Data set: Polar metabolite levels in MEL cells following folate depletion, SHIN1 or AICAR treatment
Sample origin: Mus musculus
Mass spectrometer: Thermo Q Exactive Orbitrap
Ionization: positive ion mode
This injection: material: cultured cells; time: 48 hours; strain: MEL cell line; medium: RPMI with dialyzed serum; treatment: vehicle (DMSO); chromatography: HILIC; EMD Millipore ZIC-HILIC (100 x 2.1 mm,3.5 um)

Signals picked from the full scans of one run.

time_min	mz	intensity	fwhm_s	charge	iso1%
3.44	354.156	7.2e5	16	-	-
3.44	482.172	7.1e5	13	-	-
3.44	147.077	7.1e5	14	-	-
3.44	226.092	6.8e5	24	-	-
3.44	236.998	6.5e5	24	-	-
3.44	221.077	5.8e5	11	-	-
3.44	177.057	5.4e5	17	-	-
3.44	586.145	4.1e5	14	-	-
3.44	721.592	3.7e5	9	-	-
3.44	237.023	3.6e5	17	-	-
3.44	412.162	3.2e5	11	-	-
3.44	145.061	3.1e5	16	-	-
3.44	396.131	3.1e5	19	-	-
3.44	274.065	3.1e5	11	-	-
3.44	420.114	2.6e5	17	-	-
3.44	436.057	2.6e5	13	-	-
3.44	481.148	2.5e5	11	-	-
3.45	275.124	4.4e5	20	-	-
3.47	244.093	2.1e6	16	-	-
3.47	119.034	2.0e6	13	-	-
3.47	168.087	1.5e6	7	-	-
3.47	249.078	1.1e6	14	-	-
3.47	121.076	9.5e5	23	-	-
3.47	434.058	7.6e5	13	-	-
3.47	293.103	7.4e5	10	-	-
3.47	352.121	6.7e5	16	-	-
3.47	376.140	4.6e5	16	-	-
3.47	274.057	4.3e5	13	-	-
3.47	276.020	3.6e5	11	-	-
3.47	526.139	3.6e5	13	-	-
3.47	380.119	3.6e5	19	-	-
3.47	236.040	3.5e5	9	-	-
3.47	128.034	3.2e5	10	-	-
3.47	412.126	3.2e5	14	-	-
3.47	170.109	3.1e5	9	-	-
3.47	593.094	2.8e5	10	-	-
3.47	378.140	2.7e5	11	-	-
3.47	154.098	2.7e5	9	-	-
3.47	268.104	2.6e5	9	-	-
3.47	263.087	2.4e5	3	-	-
3.47	498.163	2.4e5	9	-	-
3.47	333.140	2.4e5	10	-	-
3.47	276.077	1.0e6	11	1	7
3.47	289.122	5.8e5	17	-	-
3.47	295.054	3.2e5	31	-	-
3.49	485.168	1.8e6	13	1	22
3.49	330.084	8.7e5	16	-	-
3.49	190.035	8.5e5	26	-	-
3.49	231.067	8.3e5	13	-	-
3.49	172.024	7.1e5	19	-	-
3.49	334.077	6.2e5	20	-	-
3.49	105.055	5.7e5	10	-	-
3.49	141.036	4.9e5	11	-	-
3.49	266.114	4.3e5	13	-	-
3.49	186.040	4.2e5	23	-	-
3.49	564.120	4.1e5	18	-	-
3.49	378.084	3.4e5	17	-	-
3.49	303.071	2.9e5	10	-	-
3.49	323.082	2.7e5	6	-	-
3.49	345.079	2.5e5	13	-	-
3.49	433.126	2.4e5	7	-	-
3.49	377.136	1.7e6	14	-	-
3.49	501.170	1.7e6	11	1	24
3.49	373.055	7.1e5	15	-	-
3.49	451.029	2.9e5	16	-	-
3.51	275.088	2.1e6	14	1	13
3.51	439.173	1.6e6	13	1	19
3.51	326.105	1.3e6	15	-	-
3.51	137.071	1.3e6	13	-	-
3.51	398.110	1.3e6	17	-	-
3.51	260.077	1.1e6	11	-	-
3.51	139.087	7.4e5	14	-	-
3.51	129.036	6.9e5	14	-	-
3.51	438.177	5.3e5	11	-	-
3.51	213.124	5.1e5	16	-	-
3.51	139.014	4.4e5	9	-	-
3.51	289.066	4.1e5	23	-	-
3.51	326.099	4.1e5	10	-	-
3.51	285.126	3.8e5	10	-	-
3.51	220.093	3.1e5	16	-	-
3.51	427.137	2.8e5	14	-	-
3.51	213.099	2.7e5	6	-	-
3.51	274.092	2.6e5	11	-	-
3.51	406.098	2.5e5	14	-	-
3.52	379.141	3.1e5	11	-	-
3.54	365.113	1.8e6	13	1	17
3.54	193.078	8.6e5	16	-	-
3.54	364.116	5.1e5	12	-	-
3.54	463.137	3.9e5	10	-	-
3.54	447.105	3.5e5	14	-	-
3.54	332.145	2.9e5	9	-	-
3.54	499.178	2.7e5	4	-	-
3.54	511.162	2.7e5	10	-	-
3.54	339.033	2.7e5	4	-	-
3.56	421.163	1.2e6	9	1	17
3.56	315.130	9.1e5	14	-	-
3.56	120.068	7.5e5	14	-	-
3.56	380.136	6.5e5	13	-	-
3.56	157.025	5.8e5	9	-	-
3.56	387.152	5.2e5	13	-	-
